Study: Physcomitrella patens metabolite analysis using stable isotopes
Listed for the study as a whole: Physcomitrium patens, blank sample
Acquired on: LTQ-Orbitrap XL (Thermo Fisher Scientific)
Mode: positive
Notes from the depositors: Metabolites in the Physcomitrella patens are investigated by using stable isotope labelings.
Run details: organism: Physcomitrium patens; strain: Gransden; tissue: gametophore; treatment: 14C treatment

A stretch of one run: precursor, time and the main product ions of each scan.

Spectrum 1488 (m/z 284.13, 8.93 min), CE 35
87.06 17
88.07 11
105.04 100
106.05 78
123.18 10
225.22 6
243.21 8
249.39 8
267.12 87
267.93 71

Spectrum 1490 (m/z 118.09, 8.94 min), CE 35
72.07 100
73.09 18

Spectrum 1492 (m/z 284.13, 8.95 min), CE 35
87.04 23
105.05 100
152.14 3
238.02 4
242.23 2
248.42 4
249.10 6
264.85 4
266.18 43
266.84 46

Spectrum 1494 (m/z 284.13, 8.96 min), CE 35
87.10 14
88.15 11
104.95 72
106.07 49
123.20 7
197.24 4
225.01 4
250.06 4
266.47 6
267.65 100

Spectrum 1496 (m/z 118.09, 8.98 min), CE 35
72.06 100
73.07 18

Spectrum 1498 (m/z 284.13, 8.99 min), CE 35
86.92 20
105.07 100
152.07 2
238.03 4
239.35 3
247.94 2
249.08 5
265.39 6
266.52 73

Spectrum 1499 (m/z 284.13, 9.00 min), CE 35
87.04 19
88.13 9
105.02 86
106.13 51
123.09 7
225.20 5
243.24 9
254.17 4
266.51 12
267.60 100

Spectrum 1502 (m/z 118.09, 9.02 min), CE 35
72.05 100
73.08 18

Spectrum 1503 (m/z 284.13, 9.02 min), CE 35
87.12 17
105.06 100
152.12 2
238.14 3
239.22 7
242.45 3
248.07 4
249.02 3
266.07 40
266.90 39

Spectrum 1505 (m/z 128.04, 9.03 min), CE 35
84.01 100
102.08 4
112.04 4

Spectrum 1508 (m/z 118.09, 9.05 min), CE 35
72.04 100
73.07 17
98.96 2

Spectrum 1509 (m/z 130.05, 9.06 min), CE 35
84.01 100
102.00 4
111.99 4

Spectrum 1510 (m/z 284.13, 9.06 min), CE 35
87.02 20
105.01 100
152.13 4
238.20 3
239.29 4
248.06 4
249.04 6
254.15 2
265.93 27
266.69 55

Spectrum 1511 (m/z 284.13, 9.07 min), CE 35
87.01 22
88.10 9
105.02 79
106.06 55
123.11 9
239.06 6
243.26 7
250.06 5
266.35 6
267.58 100

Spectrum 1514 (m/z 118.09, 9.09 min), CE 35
72.03 100
73.04 17
99.00 2

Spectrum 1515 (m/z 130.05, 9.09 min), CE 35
84.03 100
102.10 3
111.97 3

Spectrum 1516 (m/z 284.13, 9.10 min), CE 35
86.46 2
87.11 19
104.99 100
152.18 2
238.23 5
248.36 3
249.09 3
265.49 11
266.36 52
267.00 24

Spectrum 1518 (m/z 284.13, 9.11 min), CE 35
87.11 25
88.14 11
104.99 100
106.07 70
123.19 8
239.33 5
240.93 5
243.25 6
267.02 71
267.82 63

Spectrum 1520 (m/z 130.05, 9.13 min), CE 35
83.97 100
85.00 33
102.15 3
110.99 8
112.06 3
113.07 5

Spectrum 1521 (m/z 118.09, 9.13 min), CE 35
72.06 100

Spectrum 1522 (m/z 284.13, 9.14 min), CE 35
86.96 24
104.99 100
152.23 4
238.09 4
239.17 4
248.29 3
254.10 3
264.86 2
266.04 33
266.86 47

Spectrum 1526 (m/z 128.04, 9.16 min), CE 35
83.97 100
85.00 33
102.13 3
111.09 5
112.11 2
113.07 4

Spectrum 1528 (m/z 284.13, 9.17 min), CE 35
87.07 17
105.03 100
152.19 3
238.16 2
240.13 2
248.38 2
249.13 3
254.18 3
265.36 7
266.63 73

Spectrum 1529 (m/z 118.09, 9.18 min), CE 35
72.07 100

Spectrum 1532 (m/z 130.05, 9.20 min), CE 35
84.03 100
85.01 30
102.08 4
111.04 5
112.08 2
113.07 4

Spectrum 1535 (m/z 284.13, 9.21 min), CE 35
87.09 16
105.01 100
152.14 3
238.28 3
247.86 3
249.06 4
265.60 9
266.54 65

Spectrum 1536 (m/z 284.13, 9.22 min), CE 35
87.06 14
88.13 16
104.99 100
106.06 52
123.20 5
243.08 6
249.30 6
266.23 9
267.17 59
267.87 66

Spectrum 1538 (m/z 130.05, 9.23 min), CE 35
84.00 100
85.03 31
102.02 3
110.95 4
113.05 2

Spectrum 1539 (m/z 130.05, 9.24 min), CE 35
84.04 26
85.02 100
103.02 3
112.99 8

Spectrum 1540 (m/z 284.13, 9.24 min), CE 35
87.08 24
105.03 100
152.09 4
239.28 3
240.09 3
243.03 2
249.10 2
255.83 3
265.31 8
266.67 85

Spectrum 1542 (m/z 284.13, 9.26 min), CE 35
87.02 18
88.08 10
104.99 100
106.09 59
123.03 11
239.08 6
243.19 15
266.21 10
267.12 51
267.73 76

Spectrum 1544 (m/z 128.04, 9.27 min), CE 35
83.98 100
85.02 30
102.03 3
111.02 4
113.05 2

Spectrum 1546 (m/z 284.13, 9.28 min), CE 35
86.97 18
104.98 100
152.16 3
238.33 2
239.23 3
248.42 3
249.19 3
265.16 5
266.55 69

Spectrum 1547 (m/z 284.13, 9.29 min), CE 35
87.06 24
88.00 12
105.06 100
105.99 57
123.13 13
197.17 7
243.32 9
266.43 12
267.16 61
267.86 71

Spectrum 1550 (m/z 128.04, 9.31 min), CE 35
84.03 100
85.06 30
102.06 3
110.98 3
112.98 2

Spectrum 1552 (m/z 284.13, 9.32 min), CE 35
86.96 19
105.00 100
152.20 4
238.19 2
239.07 2
248.23 2
248.99 4
256.17 4
265.37 8
266.67 76

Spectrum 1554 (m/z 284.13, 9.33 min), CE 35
87.09 20
88.11 14
105.06 100
106.10 54
123.24 11
147.10 6
243.28 8
266.66 9
267.29 75
267.93 56

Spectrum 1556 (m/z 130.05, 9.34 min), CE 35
84.00 100
84.97 30
102.04 3
111.00 5

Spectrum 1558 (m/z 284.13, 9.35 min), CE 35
87.04 17
104.98 100
152.16 5
238.25 2
239.21 3
248.36 5
264.91 5
266.06 29
266.88 49
274.95 3

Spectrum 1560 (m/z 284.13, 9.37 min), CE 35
87.04 19
88.11 15
105.02 100
106.08 77
123.06 15
225.16 8
243.22 12
266.58 13
267.24 94
267.89 69

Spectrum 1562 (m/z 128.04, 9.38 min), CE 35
84.01 100
85.01 32
102.07 3
111.06 4
112.09 2
113.01 3

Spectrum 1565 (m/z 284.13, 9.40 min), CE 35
87.00 20
104.98 100
152.04 9
238.08 5
239.16 4
248.16 4
249.13 5
255.67 3
265.97 40
266.83 53

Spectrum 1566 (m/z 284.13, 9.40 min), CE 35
87.05 23
88.05 11
105.00 98
106.07 69
123.00 13
153.19 10
243.16 23
266.20 10
266.97 36
267.81 100

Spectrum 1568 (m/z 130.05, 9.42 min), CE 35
84.01 100
84.99 31
101.99 3
110.97 6
112.12 2
113.09 2

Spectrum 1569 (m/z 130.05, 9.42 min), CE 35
84.05 25
85.01 100
103.11 3
112.99 7

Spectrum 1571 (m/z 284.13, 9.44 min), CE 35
87.05 25
105.05 100
152.10 11
238.06 8
239.22 4
242.74 3
248.72 9
265.49 5
266.20 44
266.96 40

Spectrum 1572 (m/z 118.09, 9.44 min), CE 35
72.05 100

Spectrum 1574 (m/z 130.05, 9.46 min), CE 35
84.01 100
84.98 33
102.12 4
111.14 6
112.06 3
113.04 3

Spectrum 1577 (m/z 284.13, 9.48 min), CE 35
87.04 22
105.01 100
152.14 9
238.09 6
239.33 3
247.80 6
249.20 5
256.21 3
266.07 44
266.87 41

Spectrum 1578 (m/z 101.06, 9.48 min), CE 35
55.01 28
57.04 4
59.06 5
70.99 26
72.98 12
83.00 100

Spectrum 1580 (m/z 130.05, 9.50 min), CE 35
84.01 100
85.03 30
101.98 4
111.03 8
112.04 3
113.07 3

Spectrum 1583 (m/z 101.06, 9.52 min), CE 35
55.02 25
57.04 4
59.07 5
70.97 25
73.08 9
83.03 100

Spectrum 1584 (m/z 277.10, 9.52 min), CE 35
84.09 3
101.18 3
102.16 5
130.02 16
148.01 100
149.13 2
259.06 6
260.14 8

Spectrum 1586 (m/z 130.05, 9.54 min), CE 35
83.98 100
85.01 32
102.06 3
111.02 9
112.10 3
113.10 3

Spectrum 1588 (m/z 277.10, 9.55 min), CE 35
84.10 3
101.10 3
102.06 7
130.12 16
147.18 4
148.06 100
149.06 2
259.06 5
260.12 10

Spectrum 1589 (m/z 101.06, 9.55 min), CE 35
55.01 31
57.02 4
59.06 6
71.03 29
72.91 10
82.99 100

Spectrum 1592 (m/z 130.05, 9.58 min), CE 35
84.01 100
85.00 30
102.13 3
111.05 9
112.09 4
113.02 3

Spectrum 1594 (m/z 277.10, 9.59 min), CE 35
84.01 3
101.11 3
102.06 6
130.13 17
148.03 100
259.09 6
260.19 9

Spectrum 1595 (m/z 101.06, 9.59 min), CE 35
55.01 30
57.07 4
59.08 6
71.04 26
72.98 10
83.00 100

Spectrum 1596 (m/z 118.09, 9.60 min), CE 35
72.09 100
100.00 3

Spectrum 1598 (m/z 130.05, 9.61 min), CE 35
83.98 100
85.03 30
102.14 3
108.37 2
111.11 10
112.05 4
112.99 4

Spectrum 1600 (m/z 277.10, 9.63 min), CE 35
84.01 3
101.10 2
102.09 5
130.04 15
148.07 100
259.14 5
260.09 9

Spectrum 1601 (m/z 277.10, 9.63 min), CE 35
102.16 6
103.06 4
130.03 16
131.15 15
148.02 100
149.13 91
215.21 4
232.12 3
260.04 14
261.15 15

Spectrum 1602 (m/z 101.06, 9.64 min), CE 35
55.08 28
57.11 4
59.01 5
71.06 26
72.98 11
82.99 100

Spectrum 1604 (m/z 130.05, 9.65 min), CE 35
69.10 3
74.10 2
83.99 100
85.01 31
102.11 5
108.33 2
111.05 11
112.13 5
113.09 4

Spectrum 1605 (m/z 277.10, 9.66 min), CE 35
84.10 3
101.13 3
102.09 5
130.03 17
148.04 100
149.13 2
259.04 4
260.22 8

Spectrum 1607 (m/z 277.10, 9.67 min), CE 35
84.10 3
102.14 5
103.08 4
130.04 15
131.07 16
148.05 100
149.05 96
215.16 3
260.06 13
261.10 15

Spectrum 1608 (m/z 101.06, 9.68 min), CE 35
55.00 31
57.06 4
59.08 5
71.05 28
73.05 12
83.09 100

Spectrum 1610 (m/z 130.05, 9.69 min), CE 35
69.08 2
84.02 100
85.00 31
101.02 3
102.12 4
110.99 12
111.99 5
113.06 4

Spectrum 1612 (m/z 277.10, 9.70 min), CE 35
84.14 3
101.16 2
102.12 6
130.02 16
148.04 100
259.08 5
260.09 7

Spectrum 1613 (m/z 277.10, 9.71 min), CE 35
102.09 5
103.07 4
130.10 14
131.10 15
148.06 100
149.09 88
201.07 2
215.12 4
260.09 12
261.17 12

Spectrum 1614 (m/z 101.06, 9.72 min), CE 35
55.10 29
57.08 4
59.06 4
71.10 26
73.04 11
83.02 100

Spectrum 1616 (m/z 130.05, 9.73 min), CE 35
69.03 3
74.16 2
83.98 100
85.01 31
101.07 2
102.11 4
108.63 2
111.08 12
112.00 5
113.02 4

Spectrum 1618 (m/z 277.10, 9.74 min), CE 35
84.06 3
101.18 3
102.13 6
130.10 16
148.08 100
149.11 2
259.07 4
260.17 8

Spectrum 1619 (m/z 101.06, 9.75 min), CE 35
54.99 28
57.11 4
59.04 5
70.95 26
73.11 12
82.99 100

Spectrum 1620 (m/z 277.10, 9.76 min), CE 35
84.07 4
102.10 5
103.06 5
130.04 19
131.04 18
148.06 97
149.10 100
231.87 3
260.07 17
261.08 14

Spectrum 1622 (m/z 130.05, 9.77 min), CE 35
69.10 3
84.01 100
85.07 30
101.05 2
102.09 4
111.03 13
112.02 6
113.00 5

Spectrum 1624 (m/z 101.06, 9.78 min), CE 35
55.00 28
57.02 4
59.06 5
71.07 29
72.96 12
83.02 100

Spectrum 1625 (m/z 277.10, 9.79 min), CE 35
84.04 2
101.13 4
102.11 5
130.09 17
147.10 4
148.07 100
149.11 2
205.01 2
259.07 6
260.18 10

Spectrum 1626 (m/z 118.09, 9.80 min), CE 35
72.06 100
100.03 3

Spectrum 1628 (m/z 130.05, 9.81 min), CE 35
69.07 2
83.98 100
85.03 29
101.05 2
102.04 4
110.97 14
112.09 6
113.11 4

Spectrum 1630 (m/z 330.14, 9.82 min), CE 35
105.04 3
133.10 12
150.99 59
286.25 2
294.33 27
294.94 100
311.87 8
312.77 21
321.17 3

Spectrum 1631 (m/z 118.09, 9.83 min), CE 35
72.03 100
99.99 3

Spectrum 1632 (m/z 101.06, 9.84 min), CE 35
55.00 29
57.14 4
58.96 5
70.99 29
72.54 2
73.18 9
83.00 100

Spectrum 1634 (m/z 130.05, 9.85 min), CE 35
69.06 3
83.06 3
84.01 100
85.05 34
101.11 3
102.10 5
108.59 3
110.91 14
111.96 6
113.12 4

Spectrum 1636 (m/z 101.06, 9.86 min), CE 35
54.99 29
57.05 4
59.01 6
71.07 26
73.01 11
83.02 100

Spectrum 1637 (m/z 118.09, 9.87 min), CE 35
72.05 100
100.11 2

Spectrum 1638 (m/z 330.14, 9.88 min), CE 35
105.00 5
133.09 10
151.03 50
258.97 3
267.20 2
294.11 12
294.93 100
312.05 9
312.79 17

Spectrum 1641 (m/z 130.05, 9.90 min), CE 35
74.04 2
84.00 100
102.11 4
112.02 3

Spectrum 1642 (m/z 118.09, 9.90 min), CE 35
72.05 100
100.00 3

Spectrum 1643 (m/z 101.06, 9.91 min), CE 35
54.98 31
57.05 4
59.05 6
71.08 26
72.97 12
83.04 100

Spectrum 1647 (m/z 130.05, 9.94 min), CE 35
74.01 3
84.04 100
102.09 3
111.97 4

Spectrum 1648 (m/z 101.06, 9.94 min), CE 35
55.10 30
56.97 5
59.08 5
71.10 25
73.03 12
83.03 100

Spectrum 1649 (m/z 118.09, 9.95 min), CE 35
72.05 100
100.11 3

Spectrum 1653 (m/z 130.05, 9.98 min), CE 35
74.15 2
84.01 100
102.01 4
112.08 4

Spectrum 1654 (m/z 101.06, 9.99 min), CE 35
54.99 30
57.10 4
59.01 6
71.05 27
72.97 9
83.01 100

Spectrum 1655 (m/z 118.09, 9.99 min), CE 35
72.05 100
100.03 4

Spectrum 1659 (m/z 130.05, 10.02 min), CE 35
74.12 2
84.03 100
102.09 5
112.02 3

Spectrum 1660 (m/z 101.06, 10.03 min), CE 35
55.07 32
57.09 5
58.97 7
71.00 25
73.01 12
83.04 100

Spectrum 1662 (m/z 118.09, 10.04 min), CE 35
72.03 100
99.94 3
